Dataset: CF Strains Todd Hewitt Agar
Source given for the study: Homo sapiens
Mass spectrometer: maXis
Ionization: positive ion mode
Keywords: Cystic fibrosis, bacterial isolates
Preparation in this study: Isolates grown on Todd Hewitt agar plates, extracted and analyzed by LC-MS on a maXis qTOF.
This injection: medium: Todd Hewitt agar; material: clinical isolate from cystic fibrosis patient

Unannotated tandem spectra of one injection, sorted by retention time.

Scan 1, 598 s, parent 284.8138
186.0544: 1.00
175.0633: 0.60
146.0593: 0.39
188.0683: 0.32
174.0572: 0.18
119.0734: 0.17
158.0582: 0.13
176.0706: 0.13
134.1017: 0.13
117.0581: 0.12

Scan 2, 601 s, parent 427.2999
427.3017: 1.00
90.9801: 0.21
184.8863: 0.21
425.3538: 0.17
425.2816: 0.16
183.1388: 0.14
400.3097: 0.13
295.1346: 0.12
401.4799: 0.12
371.1608: 0.12

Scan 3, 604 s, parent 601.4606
601.4653: 1.00
284.8138: 0.21
115.0384: 0.17
249.9400: 0.16
329.2425: 0.15
599.4418: 0.14
266.8260: 0.14
261.1767: 0.13
508.3611: 0.13
291.0950: 0.13

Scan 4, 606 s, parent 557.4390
557.4353: 1.00
284.8133: 0.08
184.8879: 0.08
521.7969: 0.07
283.2660: 0.07
81.0689: 0.07
218.9079: 0.07
89.0495: 0.07
554.8548: 0.06
552.6702: 0.06

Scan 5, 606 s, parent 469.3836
469.3878: 1.00
162.9082: 0.23
467.8106: 0.16
184.8865: 0.15
116.0791: 0.13
162.0466: 0.13
359.2895: 0.13
305.7614: 0.12
415.2268: 0.12
273.1071: 0.12

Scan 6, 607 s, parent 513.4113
513.4125: 1.00
219.1697: 0.04
491.3744: 0.03
381.7916: 0.03
432.1543: 0.03
505.2462: 0.03
493.9866: 0.02
360.1490: 0.02
149.1302: 0.02
181.1215: 0.02

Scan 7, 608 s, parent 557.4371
557.4401: 1.00
555.3575: 0.14
231.0993: 0.14
147.9938: 0.13
442.7985: 0.13
281.1819: 0.12
492.4237: 0.12
462.2332: 0.12
449.2852: 0.11
375.3284: 0.11

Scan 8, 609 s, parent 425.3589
425.3596: 1.00
409.3894: 0.05
230.1578: 0.05
187.9888: 0.05
190.9605: 0.05
382.2575: 0.05
141.1083: 0.04
304.2924: 0.04
325.2611: 0.04
399.3000: 0.04

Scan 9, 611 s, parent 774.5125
774.5078: 1.00
772.0149: 0.26
772.4980: 0.20
713.4904: 0.17
772.5619: 0.14
770.4844: 0.10
771.5145: 0.10
372.0162: 0.09
396.1450: 0.09
334.1583: 0.09

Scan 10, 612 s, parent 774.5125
774.5140: 1.00
772.4955: 0.20
714.4942: 0.15
715.4916: 0.14
334.1686: 0.11
771.9966: 0.09
714.6283: 0.09
771.5096: 0.09
295.1223: 0.09
114.9555: 0.08

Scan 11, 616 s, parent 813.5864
186.1226: 1.00
117.0891: 0.56
429.2742: 0.49
175.1339: 0.49
291.2180: 0.48
215.1509: 0.46
244.1663: 0.43
273.1811: 0.40
177.1358: 0.39
305.2225: 0.39

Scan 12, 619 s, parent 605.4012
605.4039: 1.00
603.4005: 0.58
602.4386: 0.45
603.4526: 0.39
493.2716: 0.30
547.3928: 0.27
321.1316: 0.24
490.3114: 0.24
494.2756: 0.24
433.2591: 0.20

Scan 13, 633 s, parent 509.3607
509.3593: 1.00
397.2311: 0.20
184.8866: 0.19
176.0635: 0.15
191.1010: 0.15
371.1656: 0.14
303.9948: 0.14
398.2338: 0.14
256.2638: 0.14
135.0021: 0.13

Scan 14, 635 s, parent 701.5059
701.5082: 1.00
244.1567: 0.22
157.1189: 0.21
525.3544: 0.18
698.4641: 0.18
362.9324: 0.16
264.1805: 0.16
563.5020: 0.16
117.0945: 0.15
206.1338: 0.15

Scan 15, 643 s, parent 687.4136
687.4161: 1.00
685.4321: 0.44
684.6049: 0.14
255.1593: 0.13
115.0833: 0.13
575.4918: 0.12
365.2188: 0.12
190.9032: 0.12
603.4856: 0.12
399.2215: 0.11

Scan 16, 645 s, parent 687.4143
687.4150: 1.00
685.4395: 0.16
216.9240: 0.11
210.0432: 0.11
685.3991: 0.10
684.4451: 0.09
203.0778: 0.09
174.0171: 0.08
669.4176: 0.08
263.1239: 0.08

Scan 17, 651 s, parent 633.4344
633.4365: 1.00
521.3076: 0.64
226.9510: 0.49
522.3036: 0.31
631.3982: 0.29
409.1903: 0.24
206.1348: 0.23
523.3136: 0.19
631.4430: 0.19
158.9696: 0.19

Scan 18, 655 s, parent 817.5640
815.0269: 1.00
817.5715: 0.83
283.1124: 0.82
814.5436: 0.74
815.5375: 0.72
759.5102: 0.51
593.2689: 0.44
115.0705: 0.44
158.9616: 0.44
478.9789: 0.43

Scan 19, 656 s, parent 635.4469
635.4464: 1.00
633.4315: 0.38
523.3163: 0.17
521.3110: 0.10
226.9523: 0.09
296.9066: 0.08
349.1837: 0.06
147.0160: 0.06
465.2471: 0.06
74.9923: 0.06

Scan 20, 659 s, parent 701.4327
701.4341: 1.00
226.9523: 0.09
698.9446: 0.08
698.4559: 0.06
255.1506: 0.05
270.9737: 0.05
313.1941: 0.05
318.8626: 0.05
158.9596: 0.04
368.1931: 0.04

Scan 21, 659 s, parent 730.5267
730.5247: 1.00
233.1909: 0.15
727.9800: 0.14
551.3087: 0.14
171.1400: 0.11
332.6615: 0.10
717.4332: 0.10
727.5262: 0.10
728.4915: 0.10
269.9896: 0.10

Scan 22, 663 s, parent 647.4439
647.4453: 1.00
304.1535: 0.33
322.1670: 0.26
535.3253: 0.25
286.1405: 0.23
190.1230: 0.20
193.0470: 0.20
407.2241: 0.18
162.0742: 0.16
157.1193: 0.16

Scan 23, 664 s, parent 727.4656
685.4387: 1.00
87.0436: 0.95
666.5309: 0.84
686.4412: 0.79
233.1774: 0.60
694.9565: 0.57
685.5111: 0.49
294.9467: 0.46
288.0230: 0.46
99.0794: 0.44

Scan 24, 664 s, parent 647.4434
647.4415: 1.00
229.0678: 0.46
211.0603: 0.26
350.1586: 0.21
90.9804: 0.18
193.0459: 0.17
490.3528: 0.17
345.2039: 0.14
304.1551: 0.14
588.4352: 0.13

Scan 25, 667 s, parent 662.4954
662.4933: 1.00
550.3691: 0.30
226.9488: 0.24
162.0494: 0.23
158.9630: 0.17
208.1263: 0.14
135.0818: 0.13
336.1741: 0.13
324.9072: 0.12
420.2372: 0.12

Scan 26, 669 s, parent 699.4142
699.4141: 1.00
226.9506: 0.18
229.1435: 0.11
480.8070: 0.07
266.8388: 0.07
320.8698: 0.07
342.2273: 0.07
692.0933: 0.07
177.0617: 0.07
343.7736: 0.07

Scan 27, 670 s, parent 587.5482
587.5486: 1.00
226.9486: 0.08
90.9749: 0.06
572.5309: 0.06
194.0197: 0.05
256.9121: 0.05
300.9456: 0.05
518.3611: 0.05
295.9282: 0.05
389.2513: 0.05

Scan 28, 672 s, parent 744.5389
744.5372: 1.00
742.5214: 0.35
216.9300: 0.21
701.4255: 0.19
157.1271: 0.14
276.9810: 0.13
306.1423: 0.13
218.9162: 0.12
251.0968: 0.12
703.4366: 0.12

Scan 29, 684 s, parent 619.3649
619.3610: 1.00
616.5807: 0.33
617.4048: 0.31
615.5704: 0.20
384.0715: 0.18
271.9487: 0.18
244.0510: 0.17
562.4198: 0.15
449.2812: 0.15
278.9863: 0.15

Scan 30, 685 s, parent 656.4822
656.4808: 1.00
544.3627: 0.40
546.3730: 0.33
432.2414: 0.21
216.9219: 0.20
162.0463: 0.16
158.9624: 0.15
113.1335: 0.15
545.3667: 0.14
176.0669: 0.14

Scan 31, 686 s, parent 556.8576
226.9513: 1.00
216.9202: 0.99
216.9242: 0.97
554.3913: 0.53
352.9190: 0.45
284.8084: 0.41
554.2639: 0.41
420.8880: 0.40
352.7920: 0.39
446.0625: 0.38

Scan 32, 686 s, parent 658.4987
658.4969: 1.00
656.4833: 0.66
544.3593: 0.22
546.3745: 0.21
547.3771: 0.11
601.4563: 0.10
225.0749: 0.08
207.0601: 0.07
434.2413: 0.07
226.9534: 0.07

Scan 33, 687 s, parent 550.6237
550.6185: 1.00
218.9223: 0.25
175.0319: 0.24
157.0820: 0.24
156.1341: 0.21
90.9750: 0.19
162.9968: 0.19
158.9646: 0.18
326.1939: 0.18
377.3372: 0.18

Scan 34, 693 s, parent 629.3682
629.3686: 1.00
226.9519: 0.32
90.9785: 0.11
158.9603: 0.11
475.0037: 0.10
300.0479: 0.10
432.7272: 0.10
59.9670: 0.09
425.1147: 0.09
175.0380: 0.09

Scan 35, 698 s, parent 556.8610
216.9208: 1.00
252.8868: 0.91
87.0422: 0.70
162.0767: 0.62
158.9684: 0.60
353.8047: 0.59
80.9596: 0.56
332.9496: 0.56
90.9752: 0.54
285.8476: 0.54

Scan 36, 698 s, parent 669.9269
226.9492: 1.00
629.3753: 0.45
630.3629: 0.34
462.7798: 0.18
362.9244: 0.18
436.9524: 0.17
216.9179: 0.15
631.3716: 0.15
228.9559: 0.15
541.9354: 0.15

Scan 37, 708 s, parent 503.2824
503.2812: 1.00
459.3008: 0.16
457.2728: 0.15
139.0713: 0.13
374.6983: 0.12
105.0032: 0.11
135.0913: 0.11
158.9619: 0.11
501.3099: 0.11
252.8817: 0.09

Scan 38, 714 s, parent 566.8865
226.9506: 1.00
362.9305: 0.31
294.9392: 0.20
299.3071: 0.19
565.0403: 0.19
90.9770: 0.16
365.0268: 0.14
155.1794: 0.14
327.3370: 0.14
282.2807: 0.13

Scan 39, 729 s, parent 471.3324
471.3263: 1.00
469.4560: 0.13
96.9758: 0.12
343.2039: 0.12
213.0133: 0.11
134.0154: 0.11
172.0303: 0.11
318.0215: 0.11
469.3332: 0.11
208.1094: 0.10

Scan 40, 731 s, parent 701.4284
226.9505: 1.00
701.4265: 0.64
362.9281: 0.23
371.1653: 0.21
296.0167: 0.17
176.9931: 0.16
467.2159: 0.16
131.0344: 0.15
200.9487: 0.15
176.0698: 0.15

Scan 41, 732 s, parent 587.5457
587.5481: 1.00
226.9508: 0.24
90.9763: 0.20
184.8865: 0.16
585.5351: 0.14
120.1276: 0.12
435.1142: 0.12
519.2479: 0.12
300.9969: 0.11
352.1619: 0.11

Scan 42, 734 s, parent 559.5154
559.5159: 1.00
158.9630: 0.18
218.9371: 0.13
369.9670: 0.12
538.8349: 0.12
200.9641: 0.11
218.9165: 0.11
285.0148: 0.11
216.9205: 0.10
258.9676: 0.10

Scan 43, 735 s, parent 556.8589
226.9521: 1.00
216.9223: 0.95
117.0964: 0.51
409.1721: 0.49
80.9506: 0.45
208.9008: 0.39
298.0205: 0.39
199.0016: 0.38
554.3574: 0.38
200.9415: 0.36

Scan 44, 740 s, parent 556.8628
226.9511: 1.00
216.9222: 0.50
158.9630: 0.31
553.8568: 0.27
218.9215: 0.25
554.3523: 0.24
282.2838: 0.23
352.8965: 0.22
147.0020: 0.20
203.1265: 0.17

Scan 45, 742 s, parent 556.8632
216.9230: 1.00
226.9513: 0.97
218.9211: 0.74
227.9594: 0.53
352.9088: 0.52
176.0665: 0.48
208.9563: 0.43
420.8914: 0.43
354.8616: 0.39
162.0484: 0.38

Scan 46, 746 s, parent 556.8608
216.9219: 1.00
226.9468: 0.77
282.2798: 0.59
80.9490: 0.47
223.0688: 0.44
158.9628: 0.44
176.0618: 0.42
90.9770: 0.42
553.8594: 0.42
84.0254: 0.40

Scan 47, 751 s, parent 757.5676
757.5657: 1.00
226.9500: 0.35
352.8895: 0.29
691.5225: 0.20
561.3871: 0.16
401.9303: 0.14
447.8937: 0.12
487.3371: 0.12
158.9638: 0.12
176.0632: 0.12

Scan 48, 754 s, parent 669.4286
226.9504: 1.00
669.4376: 0.78
430.9173: 0.29
437.8722: 0.28
362.9261: 0.23
155.0954: 0.22
157.1246: 0.21
366.0000: 0.19
294.9387: 0.18
412.1500: 0.18

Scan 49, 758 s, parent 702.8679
226.9524: 1.00
158.9648: 0.27
227.9563: 0.21
294.9331: 0.20
90.9756: 0.19
230.9789: 0.17
298.0362: 0.15
200.9541: 0.14
157.1030: 0.14
592.3758: 0.13

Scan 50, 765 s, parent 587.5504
587.5477: 1.00
226.9493: 0.22
216.9238: 0.21
460.3347: 0.19
173.8892: 0.14
159.8982: 0.14
252.9639: 0.14
158.9632: 0.14
403.4237: 0.13
585.3746: 0.12

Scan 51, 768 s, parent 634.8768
226.9520: 1.00
632.4143: 0.31
631.3947: 0.26
158.9633: 0.22
176.0638: 0.17
162.0527: 0.15
227.9535: 0.14
228.9549: 0.13
245.9963: 0.13
598.8851: 0.13

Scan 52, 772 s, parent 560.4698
515.3104: 1.00
285.9463: 0.68
282.2738: 0.56
104.9971: 0.51
536.3756: 0.50
162.0521: 0.49
256.1259: 0.45
524.3215: 0.45
319.1426: 0.44
471.3097: 0.44

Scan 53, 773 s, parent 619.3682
619.3691: 1.00
573.3669: 0.22
617.3937: 0.18
218.9173: 0.18
617.6036: 0.17
537.3846: 0.16
135.0127: 0.15
477.2061: 0.15
616.5666: 0.15
617.2233: 0.14

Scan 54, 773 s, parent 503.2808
503.2842: 1.00
457.2747: 0.36
299.1379: 0.25
434.1162: 0.20
421.9139: 0.19
184.8906: 0.16
437.1950: 0.16
125.0558: 0.15
501.3310: 0.15
125.0269: 0.13

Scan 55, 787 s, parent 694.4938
663.4470: 1.00
664.4524: 0.43
226.9496: 0.30
607.3843: 0.21
608.3915: 0.18
430.9077: 0.15
420.8803: 0.14
352.8946: 0.13
665.4601: 0.12
218.9232: 0.12

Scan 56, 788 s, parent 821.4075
685.4345: 1.00
686.4346: 0.71
687.4487: 0.19
159.0942: 0.15
161.1051: 0.13
156.1408: 0.12
226.9529: 0.12
158.0978: 0.12
726.4512: 0.12
187.1286: 0.10

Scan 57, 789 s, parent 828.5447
166.0984: 1.00
165.1127: 0.28
216.9232: 0.19
167.1008: 0.18
163.0948: 0.18
124.0884: 0.18
226.9525: 0.17
162.1064: 0.14
685.4406: 0.12
352.9047: 0.11

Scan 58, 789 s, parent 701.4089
226.9502: 1.00
701.4003: 0.33
158.9648: 0.24
362.9308: 0.23
367.2318: 0.16
698.9505: 0.14
371.2466: 0.14
663.4459: 0.13
685.4359: 0.13
359.1359: 0.13

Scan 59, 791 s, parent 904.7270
242.2827: 1.00
430.9157: 0.39
664.4462: 0.29
362.9276: 0.27
226.9511: 0.27
663.4500: 0.26
243.2869: 0.20
607.3834: 0.17
241.1700: 0.16
498.8946: 0.16

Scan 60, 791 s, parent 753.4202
685.4339: 1.00
686.4393: 0.57
226.9527: 0.36
294.9433: 0.18
456.8419: 0.15
242.2847: 0.13
542.7134: 0.13
88.1101: 0.12
687.4328: 0.12
479.9920: 0.11

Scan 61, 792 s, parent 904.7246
242.2832: 1.00
226.9492: 0.84
362.9251: 0.67
430.9107: 0.67
663.4521: 0.48
566.8834: 0.39
243.2844: 0.32
240.2331: 0.24
904.7137: 0.24
498.9009: 0.24

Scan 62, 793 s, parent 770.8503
226.9503: 1.00
362.9230: 0.42
430.9116: 0.24
566.8934: 0.19
158.9639: 0.16
498.8997: 0.15
110.0734: 0.14
294.9376: 0.13
227.9532: 0.11
498.8318: 0.10
